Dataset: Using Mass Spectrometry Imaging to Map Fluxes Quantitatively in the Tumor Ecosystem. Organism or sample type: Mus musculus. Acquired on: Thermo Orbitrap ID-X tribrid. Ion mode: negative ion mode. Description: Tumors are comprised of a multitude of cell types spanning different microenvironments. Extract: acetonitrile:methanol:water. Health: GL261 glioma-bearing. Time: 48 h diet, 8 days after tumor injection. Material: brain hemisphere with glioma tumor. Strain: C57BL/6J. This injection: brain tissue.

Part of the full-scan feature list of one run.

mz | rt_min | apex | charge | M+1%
80.965 | 15.09 | 2.2e3 | - | -
109.041 | 15.09 | 1.9e3 | - | -
549.853 | 15.09 | 1.8e3 | - | -
133.014 | 15.12 | 5.8e3 | - | -
94.990 | 15.12 | 5.5e3 | - | -
102.056 | 15.12 | 3.0e3 | - | -
91.031 | 15.15 | 6.1e3 | - | -
114.936 | 15.15 | 2.4e3 | - | -
117.019 | 15.15 | 2.2e3 | - | -
116.959 | 15.15 | 2.1e3 | - | -
97.041 | 15.15 | 1.9e3 | - | -
194.906 | 15.18 | 2.0e4 | - | -
99.926 | 15.18 | 7.0e3 | - | -
94.992 | 15.18 | 4.8e3 | - | -
85.030 | 15.18 | 4.3e3 | - | -
117.929 | 15.18 | 3.3e3 | - | -
116.927 | 15.18 | 3.3e3 | - | -
154.947 | 15.18 | 2.7e3 | - | -
120.972 | 15.18 | 2.5e3 | - | -
88.988 | 15.18 | 1.8e3 | - | -
482.849 | 15.18 | 1.7e3 | - | -
94.980 | 15.22 | 2.6e4 | - | -
88.040 | 15.22 | 5.9e3 | - | -
173.495 | 15.25 | 5.3e3 | - | -
91.040 | 15.25 | 4.3e3 | - | -
135.045 | 15.25 | 2.7e3 | - | -
127.897 | 15.25 | 2.2e3 | - | -
95.980 | 15.28 | 7.2e3 | - | -
133.014 | 15.28 | 6.3e3 | - | -
176.961 | 15.28 | 5.7e3 | - | -
96.009 | 15.28 | 2.6e3 | - | -
93.009 | 15.28 | 2.5e3 | - | -
179.056 | 15.28 | 1.9e3 | - | -
115.040 | 15.28 | 1.9e3 | - | -
76.970 | 15.32 | 3.1e4 | - | -
134.047 | 15.32 | 5.6e3 | - | -
178.051 | 15.32 | 4.0e3 | - | -
99.020 | 15.32 | 3.8e3 | - | -
154.960 | 15.32 | 3.5e3 | - | -
142.051 | 15.32 | 2.7e3 | - | -
94.001 | 15.32 | 2.5e3 | - | -
94.030 | 15.32 | 2.3e3 | - | -
74.994 | 15.32 | 1.9e3 | - | -
550.844 | 15.35 | 3.2e3 | - | -
87.003 | 15.35 | 1.9e3 | - | -
191.020 | 15.38 | 1.2e4 | - | -
87.009 | 15.38 | 6.4e3 | - | -
116.035 | 15.38 | 2.1e3 | - | -
724.830 | 15.38 | 1.8e3 | - | -
93.019 | 15.41 | 6.7e3 | - | -
235.954 | 15.41 | 1.9e3 | - | -
350.914 | 15.48 | 5.4e3 | - | -
96.960 | 15.51 | 3.6e3 | - | -
350.911 | 15.51 | 2.2e3 | - | -
94.993 | 15.55 | 2.7e4 | - | -
526.885 | 15.55 | 1.2e4 | - | -
166.054 | 15.55 | 8.2e3 | - | -
133.014 | 15.55 | 6.7e3 | - | -
125.900 | 15.55 | 6.1e3 | - | -
173.496 | 15.55 | 5.0e3 | - | -
157.949 | 15.55 | 4.1e3 | - | -
74.025 | 15.55 | 2.9e3 | - | -
88.988 | 15.55 | 2.3e3 | - | -
550.830 | 15.55 | 2.2e3 | - | -
144.975 | 15.58 | 4.8e3 | - | -
91.040 | 15.58 | 4.1e3 | - | -
114.936 | 15.58 | 3.6e3 | - | -
196.867 | 15.58 | 2.5e3 | - | -
194.869 | 15.58 | 2.4e3 | - | -
87.009 | 15.61 | 6.6e3 | - | -
94.992 | 15.61 | 3.6e3 | - | -
94.001 | 15.61 | 2.4e3 | - | -
95.980 | 15.64 | 7.9e3 | - | -
85.029 | 15.64 | 4.7e3 | - | -
76.970 | 15.68 | 3.6e4 | - | -
88.040 | 15.68 | 6.8e3 | - | -
98.025 | 15.68 | 5.0e3 | - | -
75.962 | 15.68 | 4.6e3 | - | -
99.020 | 15.68 | 4.5e3 | - | -
178.051 | 15.68 | 3.7e3 | - | -
572.811 | 15.68 | 3.4e3 | - | -
129.056 | 15.68 | 2.1e3 | - | -
352.925 | 15.68 | 1.8e3 | - | -
549.850 | 15.71 | 2.6e3 | - | -
194.906 | 15.74 | 8.5e3 | - | -
158.950 | 15.74 | 3.9e3 | - | -
127.897 | 15.74 | 2.7e3 | - | -
87.003 | 15.74 | 2.7e3 | - | -
594.793 | 15.74 | 2.2e3 | - | -
179.056 | 15.74 | 2.0e3 | - | -
548.867 | 15.78 | 1.3e4 | - | -
102.056 | 15.78 | 2.6e3 | - | -
94.980 | 15.81 | 2.9e4 | - | -
274.882 | 15.81 | 7.3e3 | - | -
95.980 | 15.81 | 7.1e3 | - | -
91.030 | 15.81 | 4.4e3 | - | -
154.947 | 15.81 | 2.3e3 | - | -
88.040 | 15.84 | 5.7e3 | - | -
85.029 | 15.84 | 4.2e3 | - | -
96.960 | 15.84 | 3.5e3 | - | -
107.934 | 15.87 | 9.4e3 | - | -
144.975 | 15.87 | 6.6e3 | - | -
99.926 | 15.87 | 4.3e3 | - | -
175.960 | 15.87 | 4.2e3 | - | -
172.958 | 15.87 | 4.0e3 | - | -
408.889 | 15.87 | 1.9e3 | - | -
123.902 | 15.94 | 2.9e4 | - | -
